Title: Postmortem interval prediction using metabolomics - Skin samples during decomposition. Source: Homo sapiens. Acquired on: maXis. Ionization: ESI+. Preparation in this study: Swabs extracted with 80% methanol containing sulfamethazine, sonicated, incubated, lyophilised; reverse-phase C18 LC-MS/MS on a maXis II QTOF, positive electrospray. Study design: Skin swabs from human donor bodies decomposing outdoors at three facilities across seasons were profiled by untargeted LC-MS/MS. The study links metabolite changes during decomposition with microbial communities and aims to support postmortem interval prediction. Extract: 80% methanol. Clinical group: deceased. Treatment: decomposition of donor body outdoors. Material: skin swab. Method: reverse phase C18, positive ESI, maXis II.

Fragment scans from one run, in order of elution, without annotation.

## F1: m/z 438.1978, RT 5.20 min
107.0865	187
171.0665	183
195.1018	211
227.1407	225
233.0683	183
251.0975	239
268.1434	273
275.1942	211
289.1645	201
310.1935	187
341.2791	214
353.2307	194
436.2443	201
438.1931	1000

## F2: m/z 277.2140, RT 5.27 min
87.0335	303
108.0904	252
121.1049	243
131.0774	243
176.1164	225
198.2032	248
204.0941	243
206.0955	248
208.1358	188
234.1414	211
250.2273	115
259.2024	188
261.2119	239
277.2122	1000

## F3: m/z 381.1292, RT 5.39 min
123.1219	470
128.1175	637
148.1213	686
153.0831	686
163.0714	510
176.9932	549
183.1303	686
188.0880	657
228.2091	480
247.1360	529
343.2089	480
379.1212	1000
379.2410	705
379.3190	480

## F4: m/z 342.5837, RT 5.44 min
105.0356	671
149.0580	390
163.0769	1000
164.0663	56
164.0808	63
200.9691	41
212.9848	74
213.9872	48
265.0040	79
267.0218	65
282.9945	102
283.0298	351
284.0135	50
285.0291	61

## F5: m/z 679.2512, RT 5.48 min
337.1041	513
338.1022	82
363.2086	21
365.0479	51
365.1335	1000
366.1400	210
367.1409	32

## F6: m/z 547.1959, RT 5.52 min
93.0573	47
153.1298	36
209.1563	35
217.1528	36
229.0660	42
233.0771	157
263.0556	36
267.1620	45
313.1093	39
337.0113	47
337.1025	1000
338.1052	213
515.2449	36
545.3136	69

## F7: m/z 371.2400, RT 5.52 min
93.0499	58
105.0378	66
125.0963	110
127.1124	101
135.0805	89
149.0560	55
189.1153	144
190.1028	57
227.1319	208
263.1078	69
277.1434	80
294.2355	61
354.1362	58
371.2429	1000

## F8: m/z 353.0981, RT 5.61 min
131.0457	187
149.1344	198
158.1252	141
193.1184	149
222.1862	132
233.0781	1000
263.0913	134
273.1860	171
278.1789	160
335.2516	237
335.2713	259
351.1197	182
351.2151	266
353.0948	782

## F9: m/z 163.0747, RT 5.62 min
105.0338	591
163.0746	1000

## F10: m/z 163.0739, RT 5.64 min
105.0322	1000

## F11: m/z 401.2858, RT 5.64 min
137.0625	69
141.1353	54
147.0448	53
163.0700	183
197.1918	47
281.1594	89
285.0579	54
285.2039	50
287.1385	50
336.1850	65
382.2055	70
399.2694	60
399.3157	160
401.2863	1000

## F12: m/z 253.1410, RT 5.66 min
105.9841	69
111.0497	104
127.1168	102
139.1130	93
143.1055	63
153.1631	102
166.0426	86
179.0999	90
186.1660	118
217.1806	76
237.2043	105
249.0560	132
253.1399	1000

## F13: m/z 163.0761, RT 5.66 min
105.0353	608
163.0765	1000

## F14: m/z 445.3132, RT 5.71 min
149.0618	37
163.0736	39
175.1512	28
217.0664	27
232.1620	26
278.1600	29
281.0691	32
390.1522	27
400.3216	23
429.2357	29
443.2102	23
443.3056	31
443.7274	23
445.3114	1000

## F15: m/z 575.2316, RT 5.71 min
177.0690	107
203.1293	100
227.1288	104
261.1044	387
262.0987	159
337.1010	1000
338.1097	199
365.1378	566
366.1277	147
477.3398	86
572.4252	134
573.3510	121
573.3906	117
573.4415	103

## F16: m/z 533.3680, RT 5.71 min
102.0549	40
149.0658	44
163.0778	41
234.1517	46
248.9921	57
261.1147	65
267.1532	40
271.0833	49
273.2075	41
337.0819	84
341.2540	47
438.2744	41
501.1580	46
533.3677	1000

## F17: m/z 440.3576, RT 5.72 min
105.0347	359
133.0940	185
141.1674	206
177.1043	271
195.1162	267
197.1280	292
233.0440	206
283.1825	381
423.2862	502
423.3252	1000
424.3208	285
425.2367	214
438.2921	185
440.3603	502

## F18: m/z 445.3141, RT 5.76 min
99.0450	102
141.0979	65
155.0691	64
185.1388	72
230.1631	63
233.0702	128
242.1550	84
258.1622	63
293.2283	85
321.2422	71
409.2041	81
429.2302	99
432.0859	88
445.3108	1000

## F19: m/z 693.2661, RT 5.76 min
133.0775	98
233.0845	87
279.1264	94
319.1201	85
351.1118	460
352.0907	111
359.2531	100
359.3252	98
365.1307	1000
366.1303	241
366.1842	91
367.1398	190
378.2554	91
399.2312	124

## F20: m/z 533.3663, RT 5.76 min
181.1057	140
192.1065	144
199.0958	146
260.1367	137
285.1075	169
289.0422	169
297.1082	196
316.0912	160
329.2055	140
339.2277	128
361.2179	140
415.3698	167
531.3339	194
533.3665	1000

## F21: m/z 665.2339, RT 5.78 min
209.1537	120
337.1005	1000
338.1035	225
351.1129	777
352.0870	147
352.1221	194
365.1263	158
367.1737	181
385.1806	128
411.2125	128
466.2209	131
663.3063	151
663.3660	151
663.4094	522

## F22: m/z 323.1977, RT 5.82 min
108.9738	101
127.0772	70
136.9684	142
137.0000	1000
155.0114	171
171.0998	61
193.0645	289
194.0624	89
211.0761	436
213.1246	60
249.1027	65
267.1327	570
268.1325	129
306.2744	62

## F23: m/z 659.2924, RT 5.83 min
135.1215	98
175.0676	98
215.1242	80
227.1332	91
249.1844	85
250.1147	84
317.1553	110
325.2751	90
337.1003	359
345.1827	1000
346.1808	282
372.1715	94
499.1894	84
657.3651	98

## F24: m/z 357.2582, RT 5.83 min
93.0598	164
95.0893	182
98.0283	194
109.1041	200
135.1186	197
163.0732	291
225.2247	148
241.0878	176
245.2022	218
251.2012	197
263.2370	255
337.2466	151
355.0803	151
357.2588	1000

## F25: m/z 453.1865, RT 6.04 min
149.0612	115
150.0386	56
160.9859	65
185.9664	58
199.1228	54
241.1064	53
295.2243	71
401.3123	54
433.2088	53
437.3009	92
437.3519	114
451.2242	113
451.2816	80
453.1849	1000

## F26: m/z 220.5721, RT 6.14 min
95.0492	158
105.0290	575
106.0342	114
151.1499	71
161.1045	117
163.0287	150
163.0796	1000
164.0771	240
179.0028	158
190.9801	46
197.0076	90
209.0300	136
215.0210	251

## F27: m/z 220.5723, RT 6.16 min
101.0547	25
105.0347	837
105.0901	57
106.0437	101
163.0732	1000
164.0770	43
173.1247	98
184.0003	135
193.0045	82
209.0728	133
215.0206	204
218.9931	105

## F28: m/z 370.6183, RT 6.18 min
105.0343	329
161.1345	145
163.0746	1000
173.1052	214
189.1722	142
235.0080	148
294.2003	163
307.2951	205
336.2980	142
337.3087	154
353.2257	243
353.2538	217
355.0679	190
355.3181	151

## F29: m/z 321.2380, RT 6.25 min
97.0921	43
139.1071	48
139.1463	51
185.1585	43
219.1571	56
236.1635	44
239.2024	38
259.1208	53
263.2301	50
299.0262	54
303.2162	41
304.2413	47
319.1816	77
321.2381	1000

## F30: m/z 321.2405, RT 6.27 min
91.0528	93
109.0640	101
111.1188	87
121.0596	99
151.0986	270
185.1583	120
193.1543	93
225.1789	120
249.2219	101
261.1319	136
288.2531	105
299.1528	78
319.2159	155
321.2375	1000

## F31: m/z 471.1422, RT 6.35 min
93.0658	415
97.0973	383
133.0934	355
135.0949	350
177.1173	497
195.1795	377
239.1657	339
257.0452	437
261.1127	459
411.3479	366
436.3211	377
469.2765	432
469.3134	421
471.1360	1000

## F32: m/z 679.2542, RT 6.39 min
133.0881	65
247.2073	52
291.2089	34
291.2390	84
337.0307	41
337.1056	425
338.1049	119
353.1888	41
365.0579	37
365.1363	1000
366.1399	253
379.1463	59
380.1564	62
677.4391	70

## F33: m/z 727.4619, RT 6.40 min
177.1109	86
189.1101	95
214.1118	56
227.1215	86
305.2297	63
337.1032	86
353.2058	49
371.1946	49
379.2114	57
391.1949	72
397.2306	109
432.3047	50
433.2511	55
727.4588	1000

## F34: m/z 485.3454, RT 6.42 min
85.1046	103
88.0441	106
95.0651	108
113.1318	194
127.1309	111
173.0695	118
177.1121	205
183.1017	114
221.1357	112
239.0536	106
276.1276	102
305.1775	106
483.3299	106
485.3477	1000

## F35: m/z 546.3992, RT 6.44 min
93.0733	158
177.1074	287
233.0686	193
247.2065	195
291.2372	350
337.0535	269
337.1086	595
338.1204	302
403.2441	206
499.3292	234
529.3672	766
531.3933	188
543.3123	228
546.3933	1000

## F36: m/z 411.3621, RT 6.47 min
85.1031	113
97.0397	160
109.0949	214
113.1356	139
129.0665	122
174.1020	124
177.1114	414
178.1267	118
197.1392	149
271.1530	145
277.2109	120
313.2216	126
393.3669	153
411.3593	1000

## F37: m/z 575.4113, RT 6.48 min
117.0895	14
163.0753	38
227.1288	11
233.0682	12
261.0887	21
261.1097	20
262.1199	11
337.1071	19
338.1084	17
365.1370	71
394.7335	11
572.4590	18
573.3997	137
575.4103	1000

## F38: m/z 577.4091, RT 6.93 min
397.3448	695
398.3502	228
415.3609	62
575.4108	1000
577.4146	164

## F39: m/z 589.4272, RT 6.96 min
83.0541	26
109.1034	29
132.1261	21
133.0845	23
158.1013	21
237.1527	22
238.0986	28
316.2892	24
319.1397	23
321.1653	26
397.2199	22
401.1801	24
587.4250	30
589.4257	1000

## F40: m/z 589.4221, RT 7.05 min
133.0808	12
138.1375	12
177.0795	11
199.1189	11
275.1911	11
287.1452	14
391.3661	11
395.3560	15
409.3445	249
410.3501	47
428.3410	12
574.3772	12
587.3773	16
589.4284	1000

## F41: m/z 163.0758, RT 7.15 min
105.0301	386
163.0770	1000

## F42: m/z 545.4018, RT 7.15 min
117.0926	405
157.0956	99
163.0720	148
222.1177	107
233.0765	171
233.1636	113
290.1310	105
329.2119	105
337.0945	497
351.1466	102
365.2913	105
385.2915	102
543.3085	171
545.3997	1000

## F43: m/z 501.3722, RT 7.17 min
135.0812	178
227.1104	130
299.1639	107
302.0992	124
326.6854	122
411.3608	224
412.3213	120
429.2124	109
485.3357	109
486.3351	126
499.2871	133
499.3146	167
499.3758	661
501.3678	1000

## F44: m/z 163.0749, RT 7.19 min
105.0312	417
163.0774	1000

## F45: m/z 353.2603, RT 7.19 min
97.1072	316
151.0660	803
209.1512	448
249.0070	579
313.2880	553
319.2712	461
331.2590	658
331.3049	1000
335.2906	684
346.6927	290
349.3170	592
350.2969	355
351.2019	553
351.3121	250

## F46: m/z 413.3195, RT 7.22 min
95.0821	178
97.0976	137
124.1225	234
165.0420	137
237.1581	163
256.1369	165
267.1136	158
270.1480	168
299.2446	249
396.4066	150
397.3735	272
411.2114	155
411.3625	226
413.3183	1000

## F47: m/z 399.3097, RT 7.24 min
95.0857	73
125.1275	89
137.1003	64
147.1254	123
163.1081	69
185.1373	82
189.1225	77
311.2967	79
338.3538	68
361.2967	68
363.3618	71
381.2753	68
397.2755	89
399.3088	1000

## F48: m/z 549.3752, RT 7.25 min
149.0405	65
191.1176	62
233.0802	106
238.1258	69
238.1458	56
268.1682	86
337.1004	316
338.0874	71
338.1186	151
339.0741	53
363.1670	78
530.3981	64
547.3530	112
549.3726	1000

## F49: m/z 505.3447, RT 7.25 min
85.0998	35
107.0789	44
109.0107	39
133.0832	34
179.1062	30
182.1059	34
232.1004	34
337.1360	31
337.1581	33
355.2507	35
415.3782	45
453.4391	37
503.3329	42
505.3490	1000

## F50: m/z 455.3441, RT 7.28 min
97.0989	592
161.1267	338
189.1242	346
214.1695	272
271.1510	919
277.2259	320
281.1858	279
395.3560	728
413.3786	1000
421.3123	640
421.3490	309
422.3322	335
437.3424	772
439.3511	904

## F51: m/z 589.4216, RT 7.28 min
141.0892	44
145.0375	44
156.0990	50
225.1688	54
263.1194	40
288.1502	44
307.2652	149
393.3570	108
411.2840	45
411.3694	310
412.3813	57
435.3032	47
587.4000	42
589.4260	1000

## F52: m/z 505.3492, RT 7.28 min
97.1035	967
196.1153	754
207.1651	787
212.1250	705
214.9773	754
219.1213	869
219.1656	787
226.9886	902
313.2355	1000
337.1658	705
345.1590	705
365.1194	754
445.3844	771
503.3245	918

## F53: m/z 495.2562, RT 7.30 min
227.1582	104
251.0340	96
272.2717	94
297.2456	93
332.9274	90
357.2062	90
362.2006	112
439.1965	194
441.2050	160
465.3830	105
475.3199	110
479.3785	133
493.3659	178
495.2528	1000

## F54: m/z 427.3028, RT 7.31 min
145.0992	126
181.1171	128
189.1037	124
218.1980	119
221.2181	117
225.1268	117
229.1601	137
263.0792	113
263.2282	117
281.2069	135
284.2478	106
317.1011	153
425.3220	168
427.2983	1000

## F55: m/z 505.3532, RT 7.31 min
163.0692	96
199.0874	115
257.1600	89
293.1786	87
341.1972	102
377.1808	74
413.2186	87
485.2387	99
502.2215	102
502.3346	87
502.3761	251
503.3185	119
503.3803	244
505.3526	1000

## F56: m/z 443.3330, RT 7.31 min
109.1004	87
163.1450	78
207.1658	101
225.1820	90
256.2141	82
339.2046	78
339.3050	98
381.3138	133
407.3202	79
423.3417	124
425.3373	118
427.3293	117
441.3146	160
443.3358	1000

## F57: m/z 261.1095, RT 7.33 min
243.2046	95
261.1112	1000

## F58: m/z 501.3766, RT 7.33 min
123.1166	37
170.1049	41
219.2045	33
221.1512	39
283.2672	35
292.1507	34
329.2389	36
442.2050	46
483.2951	33
498.2843	88
498.3287	34
499.2727	68
499.3753	228
501.3718	1000

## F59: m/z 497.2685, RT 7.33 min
177.1159	46
189.1612	62
277.2122	45
365.1970	57
371.2181	48
385.1148	53
385.1423	54
441.2114	240
464.3309	44
479.3409	61
479.4058	125
495.2370	59
495.3282	48
497.2720	1000

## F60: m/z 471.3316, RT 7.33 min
109.1078	90
190.1308	81
261.1147	90
311.2972	82
315.1505	110
399.2043	75
411.3200	142
431.3522	89
438.3792	75
468.2810	80
468.4350	237
469.3369	274
469.4426	126
471.3277	1000

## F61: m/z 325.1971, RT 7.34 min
93.0705	750
124.1271	708
125.1355	708
138.0808	792
139.0071	861
175.0689	514
186.2021	639
195.1707	667
209.1866	708
223.1788	750
227.1139	1000
265.1511	597
305.1859	500
307.2924	764

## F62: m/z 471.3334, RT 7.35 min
85.0989	240
115.0786	221
185.0155	240
213.1689	243
217.1714	224
233.0194	232
269.0841	399
287.1567	224
435.3484	232
455.3690	361
468.4392	380
469.2644	274
469.3346	1000
469.4453	513

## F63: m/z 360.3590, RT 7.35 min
105.0413	76
132.0941	45
163.0184	44
163.0651	239
164.0801	108
174.1424	45
209.1202	45
268.3040	176
269.3042	63
316.6758	59
337.1043	68
337.1808	44
345.2042	49
360.3568	1000

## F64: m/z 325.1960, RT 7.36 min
137.0029	602
149.1352	478
181.0795	283
186.0356	434
187.1363	327
206.2012	327
209.1857	442
213.1868	478
267.2632	407
275.2145	239
285.2530	620
291.2567	504
309.2746	230
325.1927	1000

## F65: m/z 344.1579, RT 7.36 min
105.0364	291
163.0267	25
163.0776	1000
163.1402	31
164.0479	37
164.0795	144
197.0184	40
213.1852	24
219.1965	34
232.1747	31
283.2769	34
326.2552	26
328.3051	36

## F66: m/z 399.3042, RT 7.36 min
99.0705	73
108.9852	74
137.1325	72
178.1500	68
179.1005	68
191.1406	84
195.1263	77
225.1860	73
247.1157	76
255.1255	82
365.3123	68
383.3038	72
397.3187	134
399.3055	1000

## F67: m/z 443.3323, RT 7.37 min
171.1182	127
187.1514	163
203.1800	118
211.1525	127
250.1501	133
257.1451	175
333.1126	118
397.3481	118
423.3486	156
425.3499	222
427.3550	214
441.3239	188
441.3628	150
443.3296	1000

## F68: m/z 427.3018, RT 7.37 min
121.0981	60
125.1318	64
239.1539	65
259.1857	62
299.2524	101
355.2445	68
368.3388	60
385.3008	77
393.3467	67
407.3627	60
409.3447	107
411.3367	105
425.2707	142
427.2983	1000

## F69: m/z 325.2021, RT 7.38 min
97.1009	706
181.1047	765
181.1512	898
197.1795	1000
219.0503	530
241.1513	986
245.1950	633
266.2494	544
269.1217	647
282.2419	633
291.2132	279
323.1657	765

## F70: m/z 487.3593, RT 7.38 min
95.0836	155
125.0971	105
171.0537	148
185.1056	92
185.1222	103
186.0933	112
233.0814	159
243.1147	124
297.2841	134
471.2843	110
472.3546	122
484.3968	171
485.3624	307
487.3537	1000

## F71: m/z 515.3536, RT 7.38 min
156.1336	264
170.0911	354
203.1434	381
237.0874	323
261.1057	333
295.2339	291
313.2278	259
326.2294	275
369.2441	450
409.2281	328
442.3106	280
478.3144	291
496.3793	376
513.3616	1000

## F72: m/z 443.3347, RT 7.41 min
109.0977	60
131.0529	63
160.1312	57
173.0869	57
185.0952	63
221.1161	70
229.1451	61
229.1721	60
257.1777	68
297.2644	62
389.0548	57
441.2716	73
441.3111	265
443.3293	1000

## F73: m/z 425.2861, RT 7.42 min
81.0671	39
109.0678	37
143.0114	34
169.0453	36
180.9904	141
199.0084	46
237.0357	41
255.1788	39
299.2554	36
377.3412	43
423.2657	55
423.3190	66
423.3543	42
425.2856	1000

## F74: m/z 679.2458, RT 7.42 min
186.1989	21
245.1262	20
267.2122	22
277.2187	26
337.1036	350
338.1031	88
339.1014	24
365.1361	1000
366.1446	213
367.1419	34
659.4496	21
677.4416	44

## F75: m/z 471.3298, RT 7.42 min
97.0659	85
137.0714	128
187.0880	86
199.1060	95
329.2956	82
407.3648	82
425.2511	89
451.3449	110
453.3578	91
468.3691	94
469.3501	82
469.3862	97
469.4552	111
471.3301	1000

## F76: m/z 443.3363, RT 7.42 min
119.0862	411
127.1112	718
143.1114	362
239.1801	454
244.2030	368
257.1535	485
259.0342	454
302.1307	356
344.1296	417
389.1769	429
397.3589	405
423.2579	436
425.3084	607
441.3288	1000

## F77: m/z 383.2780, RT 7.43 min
98.1075	112
151.1530	80
176.1446	94
183.1140	91
191.1758	136
205.1576	105
213.1653	89
217.0271	152
273.2233	63
363.2962	75
363.3329	112
367.3345	218
381.3488	98
383.2771	1000

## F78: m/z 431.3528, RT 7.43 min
135.1157	76
171.0195	76
175.1100	88
185.1313	108
215.1749	91
253.2029	80
271.2205	132
303.3012	74
411.3130	105
411.3596	209
412.3456	107
412.3710	160
413.3457	76
429.3757	1000

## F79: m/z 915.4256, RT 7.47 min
259.0304	98
315.0939	129
316.1021	28
471.1858	25
499.2420	28
527.2446	47
545.2561	24
601.3087	1000
602.3113	317
603.3107	42

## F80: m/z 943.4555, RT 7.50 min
179.0718	66
241.0254	55
259.0316	105
315.0939	126
443.1862	62
499.2472	52
500.2550	33
527.1929	41
527.3600	30
532.1582	31
545.2485	35
601.3046	1000
602.3167	274
603.3228	45

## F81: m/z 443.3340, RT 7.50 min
109.0960	157
121.0996	251
143.0903	179
177.1691	182
199.1048	105
205.1627	105
219.1748	199
245.1522	113
313.2475	137
425.3773	195
441.2738	206
441.3171	247
441.3640	214
443.3373	1000

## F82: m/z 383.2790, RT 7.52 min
105.0569	223
107.0864	141
129.0552	168
179.1126	190
211.0718	229
272.0770	107
319.3015	102
340.0575	141
344.1661	138
357.1185	118
367.2771	165
381.1328	212
381.3475	209
383.2738	1000

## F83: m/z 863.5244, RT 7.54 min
139.0034	31
253.1295	33
335.1616	41
337.0869	32
387.2385	35
403.3205	39
547.3688	41
598.3273	33
681.4384	30
790.3863	29
861.4550	38
861.5042	36
861.5457	52
863.5270	1000

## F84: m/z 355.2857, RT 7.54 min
89.0416	377
171.1200	474
175.1515	422
178.1756	377
241.1646	344
313.2784	318
313.3026	325
331.3021	1000
332.3018	857
333.2816	331
335.2560	318
338.2854	351
353.2497	338
353.3079	481

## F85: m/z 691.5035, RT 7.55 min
148.1208	59
277.2140	77
337.0909	74
337.1202	54
338.1057	67
493.3497	63
527.4343	57
675.4389	75
688.4767	65
688.5145	56
689.2621	56
689.3715	129
689.4283	99
691.4965	1000

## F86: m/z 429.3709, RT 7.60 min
121.1003	545
143.0923	552
176.1201	545
187.1250	874
219.1942	537
227.1812	716
233.2251	612
252.1131	590
275.2661	560
283.2128	545
297.2661	552
411.3362	881
427.3250	1000
427.3654	836

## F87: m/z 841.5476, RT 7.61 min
323.0835	226
357.2537	113
367.1156	240
401.2914	160
402.2909	78
411.1371	94
445.2787	85
445.3188	207
446.3212	106
485.3432	238
489.3362	97
533.3633	121
839.5163	87
841.5369	1000

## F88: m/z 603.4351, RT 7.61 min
111.1208	116
133.0838	136
159.0818	116
219.1826	116
249.1499	161
271.2010	130
275.1649	111
492.2893	123
565.4485	111
566.3105	131
600.4445	221
601.2982	503
601.4332	111
603.4441	1000

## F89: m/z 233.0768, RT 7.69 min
209.0071	29
233.0751	1000

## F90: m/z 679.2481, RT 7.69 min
213.1168	21
337.1053	413
338.1071	115
365.0600	135
365.1344	1000
365.8049	23
366.1019	60
366.1432	169
411.1287	24
670.4195	24
677.3310	23
677.4006	41
677.4237	47
677.4695	54

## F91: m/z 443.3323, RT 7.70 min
175.1556	150
177.1023	110
189.1639	95
207.1657	107
215.0208	113
215.1497	102
217.1653	102
267.1700	96
291.2162	98
311.2297	107
427.3647	142
428.3369	101
441.3209	156
443.3333	1000
